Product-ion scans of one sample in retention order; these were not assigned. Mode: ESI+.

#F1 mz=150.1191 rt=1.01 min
148.1140	0.09
137.1332	0.06
136.1102	0.10
135.1049	1.00
134.9466	0.09
134.0954	0.29
131.0883	0.05
120.0778	0.32
119.0705	0.13
118.0780	0.15
116.9303	0.12
108.0872	0.11
105.0671	0.13
94.0660	0.11
91.0429	0.10

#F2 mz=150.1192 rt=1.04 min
136.1064	0.06
135.1043	1.00
134.0964	0.33
122.0984	0.08
121.0855	0.06
120.0817	0.09
106.0691	0.06
93.0497	0.05
92.0503	0.06

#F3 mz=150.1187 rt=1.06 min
136.1052	0.14
135.8221	0.04
135.1037	1.00
134.0959	0.56
121.0848	0.14
120.0773	0.15
119.0728	0.13
117.0725	0.12
107.0862	0.13
107.0718	0.11
94.0661	0.13

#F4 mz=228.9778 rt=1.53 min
226.9907	0.38
213.9653	0.36
212.9616	0.11
211.9653	0.35
211.8855	0.12
197.9536	0.12
187.9744	0.11
186.9579	0.49
185.9615	0.16
184.9573	0.25
172.9552	0.10
169.9117	0.10
168.8834	0.11
159.0353	0.17
157.9054	0.10
150.1334	0.11
149.0757	0.14
148.0736	1.00
147.0911	0.14
147.0664	0.25
146.0238	0.17
132.0491	0.17
131.0563	0.13
128.9574	0.11
127.0749	0.17
121.0622	0.53
120.0541	0.65
119.0474	0.83
118.9662	0.15
117.0317	0.17
116.9453	0.15
108.9974	0.10
108.0375	0.13
106.0417	0.22
100.9728	0.15
93.8595	0.14

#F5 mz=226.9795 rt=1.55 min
224.9819	0.07
213.9648	0.34
211.9668	0.17
209.9780	0.10
197.9621	0.07
195.9511	0.10
186.9547	0.31
184.9580	0.21
182.9552	0.08
176.8929	0.08
170.9537	0.07
156.9691	0.07
148.9872	0.07
148.0730	1.00
147.0630	0.10
141.9239	0.09
135.9448	0.08
134.9442	0.08
131.0495	0.08
130.9334	0.07
121.0600	0.23
120.1501	0.07
120.0551	0.41
119.9618	0.09
119.0483	0.58
119.0140	0.08
118.9706	0.07
118.0390	0.10
116.9691	0.09
116.9368	0.09
114.9161	0.07
108.0520	0.08
106.0385	0.12
100.9669	0.08
98.9605	0.08
94.0525	0.10

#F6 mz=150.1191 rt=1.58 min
148.1143	0.15
145.0854	0.16
141.0011	0.06
137.0193	0.16
136.1076	0.26
135.1036	1.00
134.9410	0.16
134.0964	0.82
120.0808	0.14
119.0730	0.12
117.0748	0.16
108.0792	0.13
107.0904	0.15
105.0735	0.13

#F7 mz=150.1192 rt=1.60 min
137.1148	0.06
136.9913	0.09
136.1071	0.08
135.1034	1.00
134.0974	0.18
126.9766	0.09
124.0137	0.11
120.0813	0.36
118.0696	0.08
116.9306	0.08
115.0551	0.11
107.0039	0.08
106.0058	0.14
105.0592	0.11

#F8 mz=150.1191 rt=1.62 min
150.1225	0.12
136.1086	0.09
135.1054	1.00
134.1434	0.07
134.1273	0.10
134.0949	0.30
133.1150	0.04
133.0898	0.03
121.0901	0.10
120.0809	0.22
119.0859	0.11
107.0903	0.09
106.0607	0.10
93.0631	0.09

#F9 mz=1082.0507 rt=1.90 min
1025.7548	0.10
968.4482	0.11
923.0132	0.04
918.6667	0.10
900.6777	0.10
749.7637	0.16
317.1000	0.08
163.0764	0.14
162.1057	0.09
161.1075	0.56
158.0531	0.15
155.0575	0.11
145.0823	0.53
144.0820	1.00
143.0713	0.12

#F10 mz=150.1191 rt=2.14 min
136.1049	0.15
135.1042	1.00
134.9488	0.09
134.0951	0.32
132.0790	0.06
121.0888	0.07
120.0792	0.10
119.0776	0.09
117.0680	0.09
116.9302	0.05
93.0572	0.09
91.0581	0.09

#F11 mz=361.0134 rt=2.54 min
359.2560	0.07
356.9474	0.05
340.8448	0.05
339.0579	0.04
331.2175	0.07
300.1318	0.09
298.1526	0.07
297.9121	0.08
292.9010	0.10
278.0830	0.09
244.8819	0.10
241.9322	0.06
229.9905	0.11
228.9914	1.00
227.9875	0.09
226.9919	0.29
223.0761	0.06
219.9157	0.08
210.9948	0.10
209.0739	0.11
206.1433	0.05
204.9335	0.10
202.9243	0.10
197.0005	0.12
179.0252	0.07
149.0774	0.09
149.0240	0.08
148.0712	0.13
140.0385	0.08

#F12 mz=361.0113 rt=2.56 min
341.0212	0.08
297.2255	0.20
295.8683	0.06
269.0020	0.13
267.8672	0.16
262.8972	0.18
245.0439	0.16
244.9691	0.11
240.9767	0.20
239.1266	0.12
231.7521	0.05
230.9953	0.10
229.9881	0.28
228.9900	1.00
228.9130	0.16
227.9955	0.19
227.8453	0.14
226.9920	0.72
226.8940	0.19
223.9181	0.13
215.9963	0.05
214.9155	0.10
205.1615	0.18
202.8959	0.11
192.0487	0.22
189.0680	0.14
187.0103	0.21
186.1784	0.06
164.0388	0.19
152.1843	0.08
148.0733	0.16
147.0385	0.10
145.0950	0.17
121.0705	0.16
120.0609	0.18
114.9292	0.09

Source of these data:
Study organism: Scleractinia
Mass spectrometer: maXis
Preparation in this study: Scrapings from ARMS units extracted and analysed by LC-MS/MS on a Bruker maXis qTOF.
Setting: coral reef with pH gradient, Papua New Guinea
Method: maXis qTOF LC-MS
Material: ARMS unit scrapings
Dataset: Papua New Guinea pH gradient ARMS
